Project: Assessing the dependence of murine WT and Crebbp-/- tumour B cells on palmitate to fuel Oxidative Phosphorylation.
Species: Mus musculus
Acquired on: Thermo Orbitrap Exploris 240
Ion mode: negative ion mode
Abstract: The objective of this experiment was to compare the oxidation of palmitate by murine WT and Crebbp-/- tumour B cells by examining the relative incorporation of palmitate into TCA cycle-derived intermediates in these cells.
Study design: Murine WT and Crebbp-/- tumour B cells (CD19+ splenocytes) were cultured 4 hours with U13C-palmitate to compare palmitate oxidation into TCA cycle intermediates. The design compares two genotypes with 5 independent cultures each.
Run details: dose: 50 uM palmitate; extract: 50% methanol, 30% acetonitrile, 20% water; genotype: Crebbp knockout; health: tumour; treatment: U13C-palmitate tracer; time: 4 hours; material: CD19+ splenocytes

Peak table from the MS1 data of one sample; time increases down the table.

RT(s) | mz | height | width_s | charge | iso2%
538 | 160.025 | 1.4e5 | 8 | - | -
538 | 193.035 | 6.9e4 | 16 | - | -
538 | 369.022 | 4.2e4 | 6 | - | -
539 | 146.018 | 5.0e5 | 8 | - | -
539 | 148.024 | 4.6e5 | 7 | - | -
539 | 102.028 | 3.7e5 | 7 | - | -
539 | 589.023 | 3.6e5 | 6 | 1 | -
539 | 149.028 | 3.3e5 | 8 | - | -
539 | 103.031 | 2.4e5 | 7 | - | -
539 | 150.031 | 1.6e5 | 7 | - | -
539 | 104.034 | 1.5e5 | 8 | - | -
539 | 399.046 | 9.8e4 | 10 | - | -
539 | 329.055 | 9.1e4 | 7 | - | -
539 | 201.986 | 9.0e4 | 6 | - | -
539 | 105.038 | 8.6e4 | 13 | - | -
539 | 778.129 | 8.4e4 | 5 | - | -
539 | 611.006 | 8.3e4 | 5 | - | -
539 | 179.992 | 8.2e4 | 4 | - | -
539 | 589.010 | 7.3e4 | 6 | - | -
539 | 200.033 | 5.9e4 | 9 | - | -
539 | 608.997 | 5.4e4 | 5 | - | -
539 | 399.940 | 5.1e4 | 5 | - | -
539 | 373.081 | 3.9e4 | 6 | - | -
540 | 161.994 | 1.6e5 | 8 | - | -
540 | 730.044 | 1.4e5 | 6 | - | -
540 | 323.078 | 7.6e4 | 7 | - | -
540 | 391.954 | 7.4e4 | 6 | - | -
540 | 752.025 | 5.3e4 | 4 | - | -
540 | 380.990 | 5.0e4 | 6 | - | -
540 | 180.004 | 4.6e4 | 6 | - | -
540 | 425.017 | 4.3e4 | 6 | - | -
540 | 355.933 | 4.0e4 | 6 | - | -
541 | 179.056 | 3.4e5 | 8 | 1 | -
541 | 708.061 | 3.0e5 | 6 | 1 | -
541 | 567.041 | 2.3e5 | 7 | 1 | -
541 | 194.997 | 2.1e5 | 216 | - | -
541 | 514.100 | 8.9e4 | 6 | - | -
541 | 871.063 | 8.6e4 | 6 | - | -
541 | 361.007 | 8.1e4 | 6 | - | -
541 | 313.977 | 8.0e4 | 6 | - | -
541 | 260.089 | 7.7e4 | 7 | - | -
541 | 195.969 | 6.7e4 | 7 | - | -
541 | 655.121 | 5.6e4 | 6 | - | -
541 | 324.995 | 5.5e4 | 6 | - | -
541 | 796.140 | 4.6e4 | 4 | - | -
541 | 140.016 | 4.5e4 | 6 | - | -
541 | 510.041 | 4.3e4 | 6 | - | -
541 | 485.989 | 4.2e4 | 6 | - | -
542 | 116.929 | 5.4e5 | 4 | - | -
542 | 217.989 | 5.4e5 | 7 | - | -
542 | 295.966 | 3.7e5 | 6 | - | -
542 | 585.051 | 2.7e5 | 5 | - | -
542 | 849.080 | 2.0e5 | 6 | 1 | -
542 | 492.119 | 1.4e5 | 6 | - | -
542 | 320.075 | 1.2e5 | 6 | - | -
542 | 466.014 | 1.0e5 | 6 | - | -
542 | 633.138 | 9.0e4 | 5 | - | -
542 | 318.978 | 8.8e4 | 6 | - | -
542 | 103.004 | 7.0e4 | 17 | - | -
542 | 607.033 | 7.0e4 | 6 | - | -
542 | 774.157 | 6.4e4 | 5 | - | -
542 | 373.944 | 5.8e4 | 7 | - | -
542 | 464.097 | 4.3e4 | 6 | - | -
543 | 444.032 | 6.3e5 | 6 | 1 | -
543 | 351.100 | 6.1e5 | 7 | 1 | 5
543 | 340.998 | 4.5e5 | 6 | - | -
543 | 422.050 | 4.2e5 | 6 | 1 | -
543 | 704.088 | 4.0e5 | 5 | - | -
543 | 845.108 | 3.2e5 | 4 | - | -
543 | 563.069 | 3.2e5 | 6 | - | -
543 | 272.883 | 3.2e5 | 4 | - | -
543 | 488.059 | 2.6e5 | 6 | 1 | -
543 | 195.906 | 1.7e5 | 5 | - | -
543 | 726.071 | 1.7e5 | 5 | - | -
543 | 239.937 | 1.2e5 | 4 | - | -
543 | 464.006 | 1.2e5 | 6 | - | -
543 | 867.091 | 1.1e5 | 4 | - | -
543 | 303.001 | 1.1e5 | 6 | - | -
543 | 165.058 | 1.1e5 | 42 | - | -
543 | 444.020 | 9.2e4 | 6 | - | -
543 | 459.997 | 7.9e4 | 6 | - | -
543 | 585.038 | 7.1e4 | 5 | - | -
543 | 318.987 | 6.4e4 | 6 | - | -
543 | 241.960 | 6.2e4 | 7 | - | -
543 | 359.008 | 5.7e4 | 5 | - | -
543 | 201.052 | 5.3e4 | 6 | - | -
543 | 748.053 | 4.3e4 | 4 | - | -
544 | 177.040 | 4.1e4 | 40 | - | -
544 | 141.009 | 4.0e4 | 8 | - | -
545 | 297.955 | 3.7e5 | 4 | - | -
545 | 661.046 | 3.3e5 | 3 | - | -
545 | 379.008 | 2.8e5 | 4 | - | -
545 | 259.971 | 2.8e5 | 4 | - | -
545 | 135.030 | 2.8e5 | 14 | - | -
545 | 219.978 | 2.7e5 | 9 | - | -
545 | 333.059 | 2.7e5 | 4 | - | -
545 | 400.990 | 2.6e5 | 4 | - | -
545 | 520.027 | 1.9e5 | 3 | - | -
545 | 542.009 | 1.5e5 | 3 | - | -
545 | 420.964 | 9.8e4 | 3 | - | -
